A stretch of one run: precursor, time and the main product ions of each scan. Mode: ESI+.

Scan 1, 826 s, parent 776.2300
strong (>30%): 355.0710
medium (5-30%): 149.0452 223.0643 281.0517 285.0100 299.0627 341.0187 359.0296 371.1022 429.0901

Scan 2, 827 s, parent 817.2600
strong (>30%): 425.3790 595.2392 627.4712 687.2324 729.5915 757.6155 781.5357 799.6160
medium (5-30%): 298.8014 759.4398

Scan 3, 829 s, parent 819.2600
strong (>30%): 375.0134 387.3121 603.5649 617.4146 677.7064 689.5977 745.7837 759.6486 801.5191 811.0427

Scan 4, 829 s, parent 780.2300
strong (>30%): 745.2854
medium (5-30%): 299.1706 357.0873 373.1924 431.0831 447.1345 505.1816 506.1791 507.1274 744.4844

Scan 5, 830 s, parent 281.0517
strong (>30%): 263.2374
medium (5-30%): 123.1169 193.1094 221.1774 223.1397 235.1917 239.1756 245.2988
weak (<5%): 105.1326 167.1613

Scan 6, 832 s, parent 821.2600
strong (>30%): 489.3365 563.4537 633.4040 691.4909 747.4604 761.6582 763.4540 802.7529 803.7048 804.9149

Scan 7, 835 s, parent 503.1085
strong (>30%): 149.0455 281.0521 299.0629 344.9779 415.0382
medium (5-30%): 147.0662 221.0854 326.9674 341.0191 359.0302

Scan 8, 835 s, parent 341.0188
strong (>30%): 323.2126 325.0486
medium (5-30%): 123.0363 183.1139 193.1990 209.1864 253.2276 281.2607 305.3091 326.0407

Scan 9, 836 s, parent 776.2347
strong (>30%): 341.0189 355.0710 359.0297
medium (5-30%): 149.0453 223.0645 225.0436 266.9998 281.0519 285.0106 299.0630

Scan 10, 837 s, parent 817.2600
strong (>30%): 441.3408 452.5064 531.3777 571.4011 687.5371 719.1533 757.4783 759.7068 786.1345 799.7841

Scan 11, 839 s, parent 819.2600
strong (>30%): 298.2475 301.0868 557.4095 563.1796 621.3621 645.6664 689.4782 700.5941 801.8727 802.6693

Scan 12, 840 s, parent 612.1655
strong (>30%): 223.0643 281.0518 299.0627 355.0711
medium (5-30%): 225.0437 283.2639 285.0105 297.0829
weak (<5%): 207.0331 267.0003

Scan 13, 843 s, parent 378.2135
strong (>30%): 97.0791 99.0209 115.0567 157.1385 318.0905 360.2486 361.2263
medium (5-30%): 123.1579 248.2050 343.2225

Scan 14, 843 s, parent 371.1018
strong (>30%): 267.0001 285.0105 355.0712
medium (5-30%): 281.0520 299.0626
weak (<5%): 111.0442 129.0552 149.0454 268.9790 339.0396

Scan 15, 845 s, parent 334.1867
strong (>30%): 97.0798 316.2614 317.1301
medium (5-30%): 101.0883 109.1064 113.0312 157.0999 171.0863 215.1197 299.2697

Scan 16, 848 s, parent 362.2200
strong (>30%): 345.1991
medium (5-30%): 97.0935 99.0450 101.0940 111.0274 113.0042 157.1230 302.2174 327.2630 344.3006

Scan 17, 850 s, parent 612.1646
strong (>30%): 149.0453 223.0641 281.0517 299.0624 355.0710 400.9860
medium (5-30%): 147.0660 167.0558 225.0436 475.0044

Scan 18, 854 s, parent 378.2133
strong (>30%): 97.0917 99.0654 113.0783 115.0298 157.0917 318.1113 360.2455 361.1470
medium (5-30%): 123.0847 141.0611

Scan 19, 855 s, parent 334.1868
strong (>30%): 97.0646 171.1394 316.2717 317.1289
medium (5-30%): 101.1278 109.0711 115.0871 169.1111 215.1527 299.2364

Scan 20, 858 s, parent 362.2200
strong (>30%): 345.2387
medium (5-30%): 97.0344 101.0693 111.0841 123.1502 157.1658 260.2128 302.2135 327.2609 344.3404

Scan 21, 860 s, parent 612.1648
strong (>30%): 223.0642 281.0517 299.0626 355.0710
medium (5-30%): 149.0451 207.0328 225.0436 285.0103 297.0825
weak (<5%): 267.0003

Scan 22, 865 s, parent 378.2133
strong (>30%): 97.0810 99.0545 101.1406 113.1220 115.1402 141.0215 157.1178 318.2233 360.2695 361.1851

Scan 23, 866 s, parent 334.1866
strong (>30%): 97.1320 101.1304 171.1506 316.1595 317.1788
medium (5-30%): 113.1209 115.1528 149.0159 215.1407 299.1863

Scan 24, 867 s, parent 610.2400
strong (>30%): 283.2642 355.0712
medium (5-30%): 123.0420 149.0458 221.0853 281.0496 285.0103 311.2949 415.0358 472.3714

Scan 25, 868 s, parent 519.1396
strong (>30%): 262.2532 280.2639 500.4839
medium (5-30%): 141.9767 215.0302 216.2333 255.1225 289.2559 351.3717 501.4866

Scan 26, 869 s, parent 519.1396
strong (>30%): 280.9794 503.1497
medium (5-30%): 299.0640 500.5170 501.4480 502.5143
weak (<5%): 415.0899 431.2892 459.3761 510.6578

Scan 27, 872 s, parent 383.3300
strong (>30%): 365.2718
medium (5-30%): 137.0781 163.1383 239.1958 253.1658 295.2374 309.1498 323.1991 337.3146 347.1719

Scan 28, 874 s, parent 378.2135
strong (>30%): 97.1335 99.0316 110.9923 115.0857 157.1771 248.2220 318.1972 360.2442 361.2472
medium (5-30%): 101.1049

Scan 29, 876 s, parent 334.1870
strong (>30%): 316.2631 317.2076
medium (5-30%): 97.0663 101.0585 115.1053 157.0542 169.2027 171.2075 215.0574 299.2582

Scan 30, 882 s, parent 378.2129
strong (>30%): 97.0409 99.0976 157.0230 359.4038 360.2627 361.2161
medium (5-30%): 101.0842 115.0881 123.0912 248.0332

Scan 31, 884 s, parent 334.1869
strong (>30%): 97.1013 316.2673 317.1931
medium (5-30%): 99.1241 101.0420 115.0615 157.1435 169.1724 171.1553 215.0113

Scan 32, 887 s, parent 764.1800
strong (>30%): 747.1140
medium (5-30%): 657.1777 729.2930 745.7086
weak (<5%): 656.2619 699.0826 713.1494 728.5210 731.1677 747.8445

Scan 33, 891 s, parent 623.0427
strong (>30%): 535.0089
medium (5-30%): 401.0765 461.0558 563.3800 604.5920 605.4471
weak (<5%): 565.4180 587.4420 606.5287 614.0225

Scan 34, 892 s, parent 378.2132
strong (>30%): 99.0387 113.1337 115.1148 157.1686 360.2700 361.2884
medium (5-30%): 141.0882 248.2090 318.1464 343.3197

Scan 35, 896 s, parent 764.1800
strong (>30%): 747.0034
medium (5-30%): 657.1498 729.1420
weak (<5%): 581.2926 655.1342 656.2336 699.1536 713.1680 745.3331 747.7544

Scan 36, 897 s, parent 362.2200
strong (>30%): 344.2695 345.2631
medium (5-30%): 97.1050 99.0601 113.0343 132.1637 157.0869 302.2657 317.2581 327.2875

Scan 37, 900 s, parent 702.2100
strong (>30%): 109.1083 133.0863 176.0811 211.0868 227.9345 264.0988 326.3507 341.1086 467.8656 633.0028

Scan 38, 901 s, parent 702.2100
strong (>30%): 429.1007 653.1386 685.5433
medium (5-30%): 355.0440 371.1006 445.1078 651.0714 667.4567 683.6915 684.5912

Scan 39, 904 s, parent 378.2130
strong (>30%): 99.1191 115.1512 248.2040 360.2865 361.2937
medium (5-30%): 111.1481 141.1435 318.1948 343.2774 359.3900

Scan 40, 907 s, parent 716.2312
strong (>30%): 237.0801 341.0190 355.0713 359.0297
medium (5-30%): 223.0643 267.0001 281.0521 285.0106 299.0627 429.0899

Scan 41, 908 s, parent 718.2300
strong (>30%): 237.0798 341.0187 343.0162 355.0710 356.0718 357.0691 359.0300 361.0276
medium (5-30%): 281.0512 285.0104

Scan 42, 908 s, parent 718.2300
strong (>30%): 431.0966 669.1594 683.1965
medium (5-30%): 373.0887 429.0697 430.1078 445.1410 447.1390 653.0312 667.9667

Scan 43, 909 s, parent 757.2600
strong (>30%): 455.0680 497.2993 627.4333 669.6065 697.1858 699.2051 738.7643 739.4907
medium (5-30%): 383.2834 425.4266

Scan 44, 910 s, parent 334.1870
strong (>30%): 316.2160 317.2787
medium (5-30%): 97.0962 99.0748 109.1469 115.0625 169.0743 171.1207 215.2114 299.3051

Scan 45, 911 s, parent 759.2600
strong (>30%): 184.0814 281.1670 430.1951 457.0914 503.2486 504.1677 611.2922 699.4353 701.4397 741.5899

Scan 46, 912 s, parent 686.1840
strong (>30%): 669.5334
medium (5-30%): 239.0256 429.1293 430.0941 431.0778 556.4188 626.3154 651.3845 667.5216 668.4446

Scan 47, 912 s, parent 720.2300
strong (>30%): 671.1140 685.2178
medium (5-30%): 373.1155 431.1776 432.1547 433.1141 447.2338 448.1583 449.1508 655.0953

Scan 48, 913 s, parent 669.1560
strong (>30%): 579.0551 651.2302
medium (5-30%): 563.0599 637.1278 650.6044 652.1933
weak (<5%): 283.2501 311.3694 475.0239 548.9728

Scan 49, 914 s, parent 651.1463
strong (>30%): 149.0454 221.0851 225.0437 239.0957 400.9860 475.0044
medium (5-30%): 341.0186 355.0714 359.0294 418.9969

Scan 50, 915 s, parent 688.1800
strong (>30%): 670.5585 671.4589
medium (5-30%): 411.4375 499.3106 503.3796 558.3536 600.3463 628.3544 653.4023 669.6799

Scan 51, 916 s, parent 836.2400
strong (>30%): 355.0596 503.1176
medium (5-30%): 281.1094 371.1705 429.0842 445.0923 577.0748 799.1030 801.3018 818.8121

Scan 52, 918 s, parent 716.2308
strong (>30%): 237.0798 341.0184 355.0709 359.0296
medium (5-30%): 223.0639 267.0000 281.0515 285.0105 299.0620 429.0894

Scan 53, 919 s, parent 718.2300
strong (>30%): 431.0812 669.0654 683.2653
medium (5-30%): 429.1158 430.0869 445.0987 446.1473 447.1015 653.1298 701.5143

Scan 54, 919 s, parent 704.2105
strong (>30%): 223.0643 285.0104 355.0711
medium (5-30%): 149.0454 225.0443 266.9999 281.0518 299.0625 341.0187 359.0294

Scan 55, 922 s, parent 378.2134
strong (>30%): 97.0561 99.0782 115.1260 157.0724 248.0658 360.2846 361.2553
medium (5-30%): 113.1388 123.1013 318.1019

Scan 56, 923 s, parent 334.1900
strong (>30%): 316.1584 317.1454
medium (5-30%): 101.0888 113.1345 149.1950 157.0351 169.1882 171.1849 215.1288 299.1768

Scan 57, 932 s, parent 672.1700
strong (>30%): 223.0638 281.0515 299.0628 355.0710
medium (5-30%): 133.0863 225.0426 285.0115 341.0238 359.0293 415.0384

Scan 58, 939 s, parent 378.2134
strong (>30%): 97.0825 99.0570 115.0742 141.0282 157.1243 360.2426 361.1881
medium (5-30%): 113.0466 318.1197 342.8544

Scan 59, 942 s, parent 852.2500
strong (>30%): 817.1877
medium (5-30%): 355.1021 356.1115 357.0887 371.1027 373.1334 445.1580 447.1216 505.1312 579.1887

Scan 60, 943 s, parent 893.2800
strong (>30%): 345.2347 445.5144 518.1534 615.3282 717.2064 719.3085 731.2620 832.6983 874.8117 875.8057

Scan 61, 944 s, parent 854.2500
strong (>30%): 819.3276
medium (5-30%): 355.1382 356.1113 357.1649 358.1723 359.1318 373.1803 447.1924 507.1434 818.4922

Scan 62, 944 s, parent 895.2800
strong (>30%): 513.3196 536.3651 635.4992 807.5980 810.6137 821.7006 860.1024 877.3681 879.0983
medium (5-30%): 707.6550

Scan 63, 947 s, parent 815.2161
strong (>30%): 355.1313 481.2968 497.3600 499.2719 571.4363 685.5145 753.7148 755.6537 797.8101 798.9092

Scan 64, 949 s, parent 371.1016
strong (>30%): 266.9999 285.0103 355.0710
medium (5-30%): 149.0452 281.0521 299.0622
weak (<5%): 133.0860 268.9792 311.2952 339.0393

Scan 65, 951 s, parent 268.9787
strong (>30%): 251.1269
medium (5-30%): 123.1610 127.1378 169.1350 181.1862 209.1027 211.2446 223.1677 227.2096 233.2673

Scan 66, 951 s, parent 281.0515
strong (>30%): 263.1909
medium (5-30%): 123.1557 137.1706 193.1331 209.0810 221.1032 223.2062 235.1976 245.2397
weak (<5%): 217.1800

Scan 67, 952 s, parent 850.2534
strong (>30%): 285.0094 341.0198 355.0711
medium (5-30%): 149.0451 223.0649 225.0460 267.0030 281.0511 299.0627 359.0302

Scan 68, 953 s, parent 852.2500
strong (>30%): 817.1162
medium (5-30%): 355.0429 356.1108 357.0464 371.1339 431.1871 447.0955 505.1044 579.2161 815.7349

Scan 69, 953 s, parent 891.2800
strong (>30%): 531.5908 603.5242 637.3579 673.5085 761.5283 787.6946 817.7570 830.7502 855.4993 873.8090

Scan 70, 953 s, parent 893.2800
strong (>30%): 455.2328 567.4258 612.4464 833.7133 857.3583 870.7768 875.9425
medium (5-30%): 251.1227 583.1901 584.3867

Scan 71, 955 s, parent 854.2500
strong (>30%): 819.2312
medium (5-30%): 283.1450 355.2079 356.0498 357.1382 359.1517 373.2424 447.1487 580.4266 818.0884

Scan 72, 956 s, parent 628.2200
strong (>30%): 521.1456 611.4349
medium (5-30%): 281.0374 283.0089 299.0886 431.2060 447.0848 519.2344 520.4054 610.4968

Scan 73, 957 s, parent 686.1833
strong (>30%): 223.0642 281.0518 299.0625 355.0710
medium (5-30%): 225.0436 266.9998 285.0103 341.0188 359.0294 429.0897

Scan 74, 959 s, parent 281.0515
strong (>30%): 263.1939
medium (5-30%): 123.1504 193.1920 221.1158 223.0839 235.1815 245.2193 253.2769 262.2141
weak (<5%): 239.2332

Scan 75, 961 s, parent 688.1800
strong (>30%): 223.0642 281.0519 355.0710 356.0717 357.0688
medium (5-30%): 225.0585 283.0490 299.0616 301.0601 431.0881

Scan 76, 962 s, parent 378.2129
strong (>30%): 97.0485 115.1243 157.1499 360.2278 361.2247
medium (5-30%): 113.1178 123.1631 141.0862 248.2032 317.9510

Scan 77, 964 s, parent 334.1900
strong (>30%): 101.0284 115.0398 171.1324 316.2691 317.1478
medium (5-30%): 113.0578 149.0412 157.0789 169.0818 214.9514

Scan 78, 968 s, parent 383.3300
strong (>30%): 365.3055
medium (5-30%): 123.1082 157.1282 247.2877 251.1357 253.2181 295.1578 323.1938 325.0887 347.3381

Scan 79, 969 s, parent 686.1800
strong (>30%): 223.0643 281.0518 355.0711
medium (5-30%): 225.0436 285.0103 297.0832 299.0626 341.0192 371.1021 429.0899

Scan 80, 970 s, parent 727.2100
strong (>30%): 409.2700 481.3450 483.3816 597.4017 666.7748 667.4533 669.5354 708.6727 709.4988 710.5896

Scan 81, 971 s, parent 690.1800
strong (>30%): 223.0645 225.0598 283.0489 301.0600 356.0718 357.0688 358.0687 359.0668
medium (5-30%): 281.0518 355.0710

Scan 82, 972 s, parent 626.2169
strong (>30%): 223.0643 355.0712
medium (5-30%): 225.0436 266.9997 281.0518 285.0104 299.0627 341.0190 359.0295 429.0902

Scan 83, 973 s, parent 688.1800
strong (>30%): 223.0643 281.0519 299.0618 355.0711 356.0719 357.0689 431.0887
medium (5-30%): 225.0582 283.0488 301.0595

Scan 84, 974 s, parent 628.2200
strong (>30%): 223.0643 355.0710 356.0724 357.0691
medium (5-30%): 281.0517 283.0492 285.0104 287.0073 299.0626 343.0160

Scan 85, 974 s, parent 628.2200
strong (>30%): 371.0949 372.1505 373.0909 447.1243
medium (5-30%): 355.0766 357.0772 445.1434 446.1468 521.1442 611.4980

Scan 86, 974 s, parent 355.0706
strong (>30%): 267.0255 285.0134
medium (5-30%): 255.1375 268.9821 337.2385 339.0938
weak (<5%): 199.0514 295.1470 299.1778 309.2975

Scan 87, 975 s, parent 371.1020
strong (>30%): 266.9998 285.0103 355.0710
medium (5-30%): 281.0515 299.0625
weak (<5%): 133.0860 149.0456 268.9792 311.2949 339.0385

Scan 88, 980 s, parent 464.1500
strong (>30%): 343.0162 361.0273 431.0890
medium (5-30%): 149.0457 223.0618 341.0210 342.0195 359.0297 360.0288
weak (<5%): 211.0011

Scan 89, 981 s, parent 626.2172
strong (>30%): 223.0643 355.0710
medium (5-30%): 225.0435 266.9994 281.0519 285.0104 299.0628 341.0186 359.0294 429.0902

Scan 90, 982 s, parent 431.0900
strong (>30%): 342.0594 343.0210
medium (5-30%): 341.0524 359.0434 360.0358 360.9777
weak (<5%): 311.3826

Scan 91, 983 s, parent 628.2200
strong (>30%): 223.0636 355.0711 356.0728 357.0678
medium (5-30%): 225.0598 281.0513 285.0094 287.0077 299.0628 361.0259

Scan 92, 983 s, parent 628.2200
strong (>30%): 371.1272 372.1090 373.0825 447.0967
medium (5-30%): 355.0417 357.1174 445.1119 446.1279 521.1992 611.5641

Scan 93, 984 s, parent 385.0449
strong (>30%): 255.1901 324.3487 367.3107
medium (5-30%): 123.1532 253.2105 273.1047 297.0749 311.3502 325.3049 357.3835

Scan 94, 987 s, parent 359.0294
strong (>30%): 341.3124 342.1694
medium (5-30%): 197.1577 225.0898 259.1959 271.2335 299.1661 313.1972 323.3207 340.2020

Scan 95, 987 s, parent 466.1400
strong (>30%): 343.0156 345.0147 361.0262 363.0234
medium (5-30%): 149.0443 151.0404 326.9795 344.0144 362.0319 433.0854

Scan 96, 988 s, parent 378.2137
strong (>30%): 99.1214 115.0792 157.1300 248.2239 318.2751 360.2555 361.1580
medium (5-30%): 101.0742 123.1174 343.2993

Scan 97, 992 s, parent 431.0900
strong (>30%): 343.0232
medium (5-30%): 311.3308 341.0966 342.0447 360.9980
weak (<5%): 312.3133 345.1441 359.1729 360.0567 413.3766

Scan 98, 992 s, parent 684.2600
strong (>30%): 355.0708
medium (5-30%): 221.0851 223.0636 281.0520 285.0099 299.0622 341.0206 359.0296 371.0999 429.0911

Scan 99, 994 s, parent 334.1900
strong (>30%): 316.2661 317.1805
medium (5-30%): 97.1004 99.1332 109.1421 113.0550 115.1021 169.1672 171.2151 215.2427

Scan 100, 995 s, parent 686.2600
strong (>30%): 355.0706 356.0713 357.0690
medium (5-30%): 133.0870 223.0643 281.0513 285.0072 299.0617 359.0312 429.0854

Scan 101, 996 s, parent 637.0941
strong (>30%): 149.0453 221.0852 460.9528
medium (5-30%): 147.0661 239.0956 281.0520 299.0626 344.9776 415.0380 475.0044

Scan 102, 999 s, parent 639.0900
strong (>30%): 149.0453 221.0849 462.9507
medium (5-30%): 147.0658 151.0419 223.0816 283.2636 311.2954 460.9521 461.9542

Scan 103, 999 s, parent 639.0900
strong (>30%): 417.0364 477.0633 551.0876
medium (5-30%): 221.1178 283.2286 415.0738 416.0929 475.0272 549.1594 550.1034

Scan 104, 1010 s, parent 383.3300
strong (>30%): 365.2613
medium (5-30%): 123.0615 137.1020 163.1745 253.1611 295.1489 309.1647 323.2227 337.2632 347.3076

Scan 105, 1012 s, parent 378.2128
strong (>30%): 97.0564 99.1137 111.1118 115.1420 157.1655 248.2558 318.1403 360.3040 361.2454
medium (5-30%): 123.0544

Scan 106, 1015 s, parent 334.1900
strong (>30%): 316.2303 317.1384
medium (5-30%): 101.0774 113.0367 149.1231 156.8905 169.0575 171.1504 215.1524 274.2283

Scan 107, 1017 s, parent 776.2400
strong (>30%): 429.0547 503.0943
medium (5-30%): 280.9845 298.9852 355.0728 371.0663 445.0402 725.2105 727.1629 741.1304

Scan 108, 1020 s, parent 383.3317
strong (>30%): 365.2556 383.3311
medium (5-30%): 253.1077 295.2380 323.1704
weak (<5%): 123.0965 137.1270 157.0746 337.1996 347.1952

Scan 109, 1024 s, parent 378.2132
strong (>30%): 99.0400 115.0892 123.1563 157.0960 343.2014 360.3107 361.1648
medium (5-30%): 101.0649 248.0879 318.1255

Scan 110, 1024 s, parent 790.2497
strong (>30%): 237.0799 281.0518 341.0189 355.0710 359.0295
medium (5-30%): 149.0453 223.0642 285.0104 299.0627 429.0903

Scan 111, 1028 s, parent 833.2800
strong (>30%): 703.3068 815.5962 816.7447
medium (5-30%): 433.3708 547.2429 633.6808 713.6288 715.4662 745.3743 773.3837

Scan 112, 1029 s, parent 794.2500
strong (>30%): 237.0797 238.0808 239.0760 343.0175 355.0702 356.0708 357.0686 358.0693 359.0656 361.0270

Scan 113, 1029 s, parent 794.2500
strong (>30%): 505.1808 744.5005 745.2387
medium (5-30%): 431.1190 433.1343 447.1603 506.1579 507.1472 523.2183 759.2266

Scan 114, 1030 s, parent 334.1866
strong (>30%): 97.1147 157.0244 316.3930 317.1568
medium (5-30%): 99.1255 113.0975 149.1479 167.1864 169.0963 299.1907

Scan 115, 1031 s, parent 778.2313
strong (>30%): 285.0106 355.0713
medium (5-30%): 223.0643 225.0445 266.9999 281.0519 299.0625 341.0191 359.0297 429.0898

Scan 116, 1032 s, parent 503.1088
strong (>30%): 149.0452 281.0516 299.0627 344.9770 415.0377
medium (5-30%): 147.0659 221.0850 326.9670 341.0177 359.0292

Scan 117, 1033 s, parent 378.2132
strong (>30%): 97.0460 99.1125 113.0680 115.1361 157.0782 248.2155 360.2320 361.1984
medium (5-30%): 101.0400 123.1112

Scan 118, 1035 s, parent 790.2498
strong (>30%): 237.0798 341.0188 355.0710 359.0294
medium (5-30%): 149.0453 223.0642 281.0517 285.0102 299.0624 429.0892

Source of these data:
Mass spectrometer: LTQ Velos ETD
Sample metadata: run type: blank; method: LC-MS/MS lipidomics, positive mode
Dataset: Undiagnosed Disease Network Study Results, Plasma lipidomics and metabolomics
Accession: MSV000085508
